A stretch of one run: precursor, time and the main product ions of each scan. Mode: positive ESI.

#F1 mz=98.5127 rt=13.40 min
++++ (50-100%): [87.005, 96.011, 97.010]
++ (5-20%): [78.000, 79.017, 86.007, 88.004, 89.003, 89.965, 94.998]

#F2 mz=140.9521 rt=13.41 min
++++ (50-100%): [98.976]
+++ (20-50%): [97.968, 113.965, 116.985, 126.973, 131.975, 132.959, 140.951]
++ (5-20%): [130.017, 134.996]

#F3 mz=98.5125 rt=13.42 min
++++ (50-100%): [87.004]
+++ (20-50%): [96.008]
++ (5-20%): [77.999, 78.999, 88.006, 90.008, 95.012, 97.006]
+ (0-5%): [86.007, 89.004]

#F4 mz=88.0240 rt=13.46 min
++++ (50-100%): [77.999, 86.006]
+++ (20-50%): [77.001]

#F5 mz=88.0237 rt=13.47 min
++++ (50-100%): [86.007]

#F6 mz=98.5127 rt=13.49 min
++++ (50-100%): [87.005]
+++ (20-50%): [78.000, 96.010]
++ (5-20%): [86.006, 88.005]

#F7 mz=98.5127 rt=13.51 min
++++ (50-100%): [87.005, 96.010]
++ (5-20%): [77.999]
+ (0-5%): [90.948, 95.013]

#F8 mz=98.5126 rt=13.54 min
++++ (50-100%): [87.005, 96.009]
+++ (20-50%): [78.000]
++ (5-20%): [86.008, 90.948]
+ (0-5%): [88.026, 90.007, 97.007]

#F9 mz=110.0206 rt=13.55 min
++++ (50-100%): [87.005]
+++ (20-50%): [78.000, 96.010, 99.014]
++ (5-20%): [86.007, 98.015, 99.948]
+ (0-5%): [95.011, 110.020]

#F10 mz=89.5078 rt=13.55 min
++++ (50-100%): [87.005]
+++ (20-50%): [78.000]
++ (5-20%): [86.007]
+ (0-5%): [82.997]

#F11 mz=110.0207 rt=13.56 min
++++ (50-100%): [87.005]
+++ (20-50%): [96.010, 99.014]
++ (5-20%): [77.999, 86.007, 99.947, 110.021]
+ (0-5%): [82.997, 90.008, 98.015]

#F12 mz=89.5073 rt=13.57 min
++++ (50-100%): [87.005]
++ (5-20%): [78.000, 86.008]

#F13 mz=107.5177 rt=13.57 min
++++ (50-100%): [86.005, 93.019, 97.954]
+++ (20-50%): [79.011, 84.015, 88.025, 88.953, 96.012, 104.008]

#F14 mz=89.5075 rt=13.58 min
++++ (50-100%): [87.005]
++ (5-20%): [78.000, 86.008]

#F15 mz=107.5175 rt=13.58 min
++++ (50-100%): [77.003, 86.006, 87.003, 94.997, 95.012, 96.024, 104.029, 105.039]
+++ (20-50%): [90.903, 97.987]

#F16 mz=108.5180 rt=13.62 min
++++ (50-100%): [87.005]
+++ (20-50%): [86.006, 96.010]
++ (5-20%): [77.001, 78.000, 82.996, 90.950, 95.013, 99.949]
+ (0-5%): [99.017]

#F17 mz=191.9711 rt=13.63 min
++++ (50-100%): [191.974]
+++ (20-50%): [132.959, 148.982, 150.933, 150.970, 164.985, 168.946, 173.960]
++ (5-20%): [174.966, 179.991]

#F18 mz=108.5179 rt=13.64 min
++++ (50-100%): [87.005]
+++ (20-50%): [78.000, 86.007, 96.010]
++ (5-20%): [77.003, 95.013, 98.017, 99.948]
+ (0-5%): [105.017, 106.000]

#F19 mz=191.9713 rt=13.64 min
++++ (50-100%): [132.959, 142.958, 150.936, 150.968, 164.982, 168.944, 173.962, 191.974]
+++ (20-50%): [167.950, 173.987]

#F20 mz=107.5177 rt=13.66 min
++++ (50-100%): [86.007]
+++ (20-50%): [79.021, 82.001, 87.002, 88.028, 95.011, 97.953, 99.005]
++ (5-20%): [93.022, 105.025]

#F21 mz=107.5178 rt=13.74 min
++++ (50-100%): [77.019, 86.008, 93.024, 97.010, 97.954]
+++ (20-50%): [76.993, 84.016, 95.009]

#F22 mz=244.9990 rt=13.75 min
++++ (50-100%): [193.986, 221.983]
+++ (20-50%): [157.962, 172.977, 203.974]
++ (5-20%): [113.965, 132.956, 156.981, 175.975, 222.996]

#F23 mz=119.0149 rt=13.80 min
++++ (50-100%): [108.016]
+++ (20-50%): [113.964, 119.016]
++ (5-20%): [76.932, 85.945, 87.866, 95.094, 102.946, 106.023, 117.013]

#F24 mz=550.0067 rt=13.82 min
++++ (50-100%): [526.995]
++ (5-20%): [115.959, 133.970, 247.933, 250.915, 370.823, 436.866, 525.991, 527.496, 538.509]

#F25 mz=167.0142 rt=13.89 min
++++ (50-100%): [84.960, 143.997]
+++ (20-50%): [102.971, 125.987, 126.973, 142.965]
++ (5-20%): [100.950, 120.083, 123.093, 143.969]

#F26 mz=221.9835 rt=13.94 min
++++ (50-100%): [141.958, 159.971]
+++ (20-50%): [97.969, 98.977, 140.001, 180.993, 198.987]
++ (5-20%): [146.975, 182.922, 182.986]

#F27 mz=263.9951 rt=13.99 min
++++ (50-100%): [221.980]
+++ (20-50%): [131.950, 131.980, 175.974, 193.990]
++ (5-20%): [198.931, 203.972, 212.981, 222.988, 239.984]

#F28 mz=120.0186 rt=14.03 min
++++ (50-100%): [108.015]
++ (5-20%): [97.953, 99.011, 101.018, 105.016, 106.937, 107.949, 111.969, 112.980, 113.965]

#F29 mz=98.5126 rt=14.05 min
++++ (50-100%): [87.005, 96.010]
++ (5-20%): [78.000, 90.950]
+ (0-5%): [77.001, 82.996, 97.012]

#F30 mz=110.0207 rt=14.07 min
++++ (50-100%): [87.005]
+++ (20-50%): [96.010, 99.014]
++ (5-20%): [78.000, 86.007, 98.015]
+ (0-5%): [77.001, 82.997, 90.009, 99.949]

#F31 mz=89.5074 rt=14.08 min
++++ (50-100%): [87.005]
+++ (20-50%): [78.000]
++ (5-20%): [86.008]
+ (0-5%): [82.998]

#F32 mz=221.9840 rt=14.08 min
++++ (50-100%): [141.960, 159.975]
+++ (20-50%): [97.971, 116.978, 177.980, 182.983]
++ (5-20%): [135.975, 139.963, 157.964, 198.006]

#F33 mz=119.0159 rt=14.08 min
++++ (50-100%): [96.008, 107.024, 108.015, 108.963, 112.981, 114.022, 117.016]

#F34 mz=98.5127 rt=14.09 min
++++ (50-100%): [87.006, 96.009]
++ (5-20%): [78.000, 86.010, 90.948, 97.012]
+ (0-5%): [77.002, 81.999, 88.009]

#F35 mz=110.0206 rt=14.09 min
++++ (50-100%): [87.005]
+++ (20-50%): [78.000, 96.010, 99.014]
++ (5-20%): [86.006, 98.015]
+ (0-5%): [82.998, 90.010, 99.949, 110.022]

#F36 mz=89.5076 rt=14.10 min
++++ (50-100%): [87.005]
++ (5-20%): [78.000, 86.007]

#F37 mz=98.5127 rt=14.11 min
++++ (50-100%): [87.005, 96.010]
++ (5-20%): [78.001, 90.949]
+ (0-5%): [86.008, 95.012, 97.012]

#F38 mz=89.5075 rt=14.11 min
++++ (50-100%): [87.005]
++ (5-20%): [78.000, 86.007]
+ (0-5%): [77.001, 82.998]

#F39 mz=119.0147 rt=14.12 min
++++ (50-100%): [106.025, 108.017, 109.021, 113.963, 119.015]
+++ (20-50%): [76.936, 95.887, 96.106, 115.966]

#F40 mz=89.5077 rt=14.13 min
++++ (50-100%): [87.004]
++ (5-20%): [78.000, 82.996, 86.006]
+ (0-5%): [88.006]

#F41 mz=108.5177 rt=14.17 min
++++ (50-100%): [87.006, 96.010]
+++ (20-50%): [78.000, 86.007, 99.950]
++ (5-20%): [77.000, 87.112, 90.950, 95.011, 95.984]

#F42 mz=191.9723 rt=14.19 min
++++ (50-100%): [132.959, 191.971]
+++ (20-50%): [150.970, 173.963]
++ (5-20%): [113.963, 144.960, 148.988, 162.963, 174.963, 179.981]

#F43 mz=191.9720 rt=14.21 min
++++ (50-100%): [132.958, 150.970, 191.973]
++ (5-20%): [113.969, 115.963, 148.979, 150.935, 168.947, 172.962, 174.986]

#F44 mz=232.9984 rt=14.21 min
++++ (50-100%): [191.973]
+++ (20-50%): [132.955, 173.963, 190.963]
++ (5-20%): [148.978, 162.970, 164.986, 190.999, 192.960, 192.984]

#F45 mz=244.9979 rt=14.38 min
++++ (50-100%): [175.977, 221.983]
+++ (20-50%): [128.953, 149.962, 156.985, 158.974, 190.992, 193.992, 204.981, 222.990]

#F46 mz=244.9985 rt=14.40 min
++++ (50-100%): [204.978, 221.982]
+++ (20-50%): [149.963, 156.982, 157.975, 174.987, 175.978, 176.984, 193.988, 222.991]

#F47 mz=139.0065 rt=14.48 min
++++ (50-100%): [98.976, 139.007]
+++ (20-50%): [79.022, 120.996, 134.996]
++ (5-20%): [102.945, 116.969, 116.988, 127.033, 127.980]

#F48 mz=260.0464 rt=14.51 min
++++ (50-100%): [98.974, 177.007]
+++ (20-50%): [116.986, 158.016, 158.997, 195.018, 237.033]
++ (5-20%): [150.965, 155.973, 199.003]

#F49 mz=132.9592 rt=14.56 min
++++ (50-100%): [86.097, 132.958]
+++ (20-50%): [90.949]
++ (5-20%): [86.053, 98.980, 108.963, 113.965, 114.996, 115.962, 119.044]

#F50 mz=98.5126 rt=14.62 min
++++ (50-100%): [87.003]
+++ (20-50%): [96.008]

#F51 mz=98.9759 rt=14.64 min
++++ (50-100%): [98.977]
++ (5-20%): [87.008, 90.947, 96.013]
+ (0-5%): [88.023, 97.009]

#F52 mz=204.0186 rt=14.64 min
++++ (50-100%): [176.986]
+++ (20-50%): [121.967, 132.957, 158.975, 161.963, 175.975, 194.994]
++ (5-20%): [174.974, 179.988, 195.025]

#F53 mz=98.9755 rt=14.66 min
++++ (50-100%): [98.975]
++ (5-20%): [87.004, 96.008]

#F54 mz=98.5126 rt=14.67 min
++++ (50-100%): [87.001, 96.012]

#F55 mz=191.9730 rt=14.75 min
++++ (50-100%): [132.960, 150.970, 191.976]
+++ (20-50%): [142.955, 173.966]
++ (5-20%): [132.933, 147.037, 150.936, 155.975, 172.101]

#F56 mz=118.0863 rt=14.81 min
++++ (50-100%): [118.088]
++ (5-20%): [85.006, 103.030]

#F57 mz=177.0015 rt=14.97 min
++++ (50-100%): [98.975]
+++ (20-50%): [116.986, 132.959, 150.971]
++ (5-20%): [119.050, 128.026, 128.963, 128.987, 133.960, 135.000]

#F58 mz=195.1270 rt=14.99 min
++++ (50-100%): [155.975, 173.985]
+++ (20-50%): [132.958, 150.970]
++ (5-20%): [90.947, 111.985, 129.997, 142.955, 171.990]
+ (0-5%): [148.975]

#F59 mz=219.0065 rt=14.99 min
++++ (50-100%): [98.977]
+++ (20-50%): [158.996, 217.107]
++ (5-20%): [132.958, 134.995, 150.971, 173.987, 174.989, 177.006, 195.020]

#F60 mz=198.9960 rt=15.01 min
++++ (50-100%): [155.975, 173.985]
+++ (20-50%): [98.977, 116.987, 132.959]
++ (5-20%): [111.984, 134.997, 150.969, 174.988, 175.987]

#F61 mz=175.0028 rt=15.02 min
++++ (50-100%): [98.977, 111.984, 132.960, 150.970, 155.977]
+++ (20-50%): [90.949, 129.996]
++ (5-20%): [90.903, 142.954, 168.983]

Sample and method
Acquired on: maXis
Run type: pooled QC
Study: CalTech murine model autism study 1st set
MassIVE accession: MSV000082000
